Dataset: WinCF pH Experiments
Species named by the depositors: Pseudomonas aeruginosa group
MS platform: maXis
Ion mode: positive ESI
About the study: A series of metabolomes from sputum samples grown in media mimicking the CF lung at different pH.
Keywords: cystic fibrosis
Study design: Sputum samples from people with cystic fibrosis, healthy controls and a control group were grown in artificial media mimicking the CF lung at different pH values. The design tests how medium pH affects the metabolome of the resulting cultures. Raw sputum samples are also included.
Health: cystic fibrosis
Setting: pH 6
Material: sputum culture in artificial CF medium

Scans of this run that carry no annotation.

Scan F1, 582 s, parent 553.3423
1. 497.2798 10000
2. 498.2833 3643
3. 441.2169 2754
4. 499.2850 1176
5. 442.2202 907
6. 492.5528 408
7. 534.5637 354
8. 550.6256 345

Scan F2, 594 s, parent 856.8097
1. 466.5349 10000
2. 467.5383 3350
3. 790.5381 1096
4. 392.9226 1049
5. 226.9577 1033
6. 529.4195 1033
7. 378.2743 986
8. 377.2466 970
9. 377.1501 955
10. 269.0703 923
11. 380.3338 923
12. 383.2468 923
13. 797.4891 923
14. 854.6791 908
15. 577.5146 892
16. 149.0193 861
17. 206.8950 829
18. 226.1051 829
19. 271.9800 829
20. 329.2345 829
21. 446.3009 814
22. 475.3040 798

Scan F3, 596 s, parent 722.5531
1. 722.5571 10000
2. 466.5347 6851
3. 184.0738 6431
4. 467.5372 3801
5. 260.1619 1995
6. 605.5477 1893
7. 185.0782 1315
8. 280.2972 1243
9. 561.5207 1127
10. 271.1285 997
11. 310.1970 997
12. 125.0010 983
13. 421.0858 968
14. 643.5190 968
15. 627.5305 939
16. 147.1159 881
17. 684.2827 853
18. 177.1177 838
19. 517.2154 838
20. 269.2401 824
21. 597.4690 824
22. 229.0710 809

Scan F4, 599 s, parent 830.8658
1. 466.5327 10000
2. 184.0739 5376
3. 467.5390 4124
4. 828.5490 984
5. 352.3619 831
6. 349.2514 759
7. 233.1833 749
8. 480.5069 749
9. 635.3801 739
10. 385.9907 656
11. 453.1756 646
12. 155.0085 636
13. 350.0278 636
14. 151.0815 626
15. 337.1328 626
16. 347.2974 626
17. 462.3147 626
18. 298.0335 615
19. 359.1456 605
20. 384.3484 605
21. 338.2798 595
22. 349.1619 585

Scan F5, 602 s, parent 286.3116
1. 175.0629 10000
2. 186.0544 2686
3. 188.0720 2563
4. 176.0647 1774
5. 187.0588 1410
6. 202.0881 1300
7. 146.0607 1288
8. 97.0283 911
9. 120.0442 911
10. 173.0803 911
11. 200.0750 814
12. 110.0745 802
13. 152.8263 790
14. 203.0869 790
15. 204.0934 790
16. 158.1002 778
17. 190.0870 753
18. 189.0807 741
19. 130.0669 717
20. 97.0988 705
21. 176.0849 705
22. 117.8482 693

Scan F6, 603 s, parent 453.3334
1. 187.0369 10000
2. 188.0441 3347
3. 205.0451 2644
4. 109.1068 1785
5. 356.4203 1564
6. 135.1162 1366
7. 152.1513 1344
8. 279.2361 1344
9. 177.1626 1322
10. 157.0497 1234
11. 265.1040 1234
12. 133.0997 1212
13. 101.0597 1190
14. 140.0777 1190
15. 198.1792 1146
16. 343.2670 1146
17. 165.1681 1101
18. 171.1271 1101
19. 416.2458 1101
20. 106.0638 1013
21. 139.0773 1013
22. 272.1277 1013

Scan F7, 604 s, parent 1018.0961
1. 538.5914 10000
2. 539.5967 4116
3. 540.5957 2534
4. 480.5098 1951
5. 501.2873 1014
6. 482.5186 968
7. 527.1080 952
8. 131.1212 891
9. 496.5632 891
10. 224.0119 876
11. 540.5411 860
12. 773.2860 860
13. 520.4209 845
14. 209.9045 829
15. 550.4388 829
16. 596.9152 829
17. 142.9364 814
18. 215.1610 814
19. 232.0711 799
20. 310.3440 799
21. 875.6520 753
22. 339.1986 737

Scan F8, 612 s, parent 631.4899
1. 629.4747 10000
2. 631.4908 6299
3. 177.1521 1559
4. 265.1137 1493
5. 286.1378 1450
6. 596.4734 1450
7. 192.1783 1385
8. 514.5427 1364
9. 144.1104 1299
10. 234.2260 1299
11. 591.3918 1299
12. 510.5574 1277
13. 96.0908 1255
14. 210.0744 1255
15. 357.0961 1234
16. 569.3080 1212
17. 149.0655 1190
18. 459.0389 1190
19. 254.2555 1169
20. 311.1254 1169
21. 318.2205 1169
22. 599.5746 1169

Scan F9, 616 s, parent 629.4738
1. 629.4763 10000
2. 317.2078 2578
3. 111.1258 1075
4. 149.0872 1060
5. 365.1641 1002
6. 573.4030 987
7. 310.6905 957
8. 429.3359 957
9. 117.0928 913
10. 207.1287 913
11. 109.1005 898
12. 374.2988 898
13. 279.1642 884
14. 627.9170 884
15. 489.1492 869
16. 510.5540 869
17. 348.1488 825
18. 575.5177 825
19. 627.5919 825
20. 283.0692 810
21. 315.1843 810
22. 318.2162 810

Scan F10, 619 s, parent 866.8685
1. 482.5304 10000
2. 483.5333 3403
3. 382.4102 1311
4. 484.5399 1051
5. 480.5529 916
6. 864.6667 868
7. 445.9701 848
8. 481.5596 781
9. 233.1022 714
10. 321.8616 656
11. 579.0156 656
12. 213.1020 646
13. 388.7344 637
14. 512.5704 637
15. 677.6287 627
16. 799.5578 617
17. 146.9811 608
18. 232.1411 608
19. 258.2045 588
20. 644.8317 588
21. 212.1000 569
22. 403.0151 569

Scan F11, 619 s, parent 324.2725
1. 324.2719 10000
2. 233.1052 1472
3. 112.0226 1450
4. 107.0859 1428
5. 125.0346 1428
6. 176.0930 1407
7. 280.1046 1407
8. 300.2072 1407
9. 201.0581 1364
10. 160.0987 1299
11. 147.1185 1277
12. 205.1999 1190
13. 266.1921 1190
14. 213.1513 1169
15. 224.1402 1169
16. 265.1821 1147
17. 296.1432 1082
18. 182.0967 1061
19. 133.0977 1039
20. 225.1800 1039
21. 123.0422 1017
22. 225.0398 1017

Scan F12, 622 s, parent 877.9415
1. 482.5289 10000
2. 483.5323 2537
3. 480.5510 2023
4. 510.5610 1342
5. 396.4203 868
6. 811.5826 594
7. 538.5818 547
8. 481.5551 541
9. 258.2719 527
10. 483.3666 507
11. 461.1591 461
12. 478.3742 447
13. 486.4159 414
14. 494.5909 407
15. 560.4608 407
16. 188.9983 394
17. 486.1397 387
18. 524.4931 381
19. 752.5515 374
20. 464.3875 367
21. 432.8830 360
22. 825.7653 360
